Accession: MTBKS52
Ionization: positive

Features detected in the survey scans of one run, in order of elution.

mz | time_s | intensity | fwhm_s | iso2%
563.492 | 1024 | 4.3e1 | 6 | -
716.634 | 1024 | 4.2e1 | 3 | -
663.600 | 1024 | 4.1e1 | 5 | -
599.477 | 1024 | 3.4e1 | 5 | -
182.186 | 1024 | 2.8e1 | 9 | -
527.501 | 1024 | 2.0e1 | 8 | -
485.328 | 1024 | 1.8e1 | 8 | -
646.573 | 1024 | 8.3e1 | 12 | -
552.510 | 1024 | 7.8e1 | 11 | -
652.610 | 1024 | 6.3e1 | 5 | -
607.540 | 1024 | 6.1e1 | 7 | -
642.541 | 1024 | 5.4e1 | 7 | -
526.484 | 1024 | 5.1e1 | 3 | -
572.465 | 1024 | 3.7e1 | 3 | -
586.475 | 1024 | 3.5e1 | 5 | -
304.963 | 1024 | 2.9e1 | 6 | -
893.409 | 1024 | 2.7e1 | 4 | -
626.610 | 1024 | 2.6e1 | 5 | -
513.474 | 1024 | 1.7e1 | 4 | -
550.493 | 1025 | 7.5e1 | 8 | -
656.553 | 1025 | 6.1e1 | 8 | -
540.501 | 1025 | 5.2e1 | 4 | -
510.471 | 1025 | 3.8e1 | 4 | -
740.631 | 1025 | 3.0e1 | 6 | -
217.100 | 1025 | 1.6e1 | 6 | -
742.434 | 1025 | 7.5e1 | 6 | -
732.666 | 1025 | 4.6e1 | 4 | -
715.624 | 1025 | 2.8e1 | 6 | -
537.878 | 1025 | 2.0e1 | 5 | -
701.355 | 1025 | 1.5e1 | 5 | -
593.528 | 1026 | 6.4e1 | 9 | -
469.893 | 1026 | 3.2e1 | 4 | -
496.442 | 1026 | 2.9e1 | 3 | -
401.910 | 1026 | 2.7e1 | 3 | -
575.363 | 1026 | 2.3e1 | 5 | -
621.562 | 1026 | 6.3e1 | 8 | -
670.568 | 1026 | 4.5e1 | 3 | -
229.131 | 1026 | 3.3e1 | 6 | -
304.955 | 1026 | 2.9e1 | 4 | -
602.514 | 1027 | 6.8e1 | 12 | -
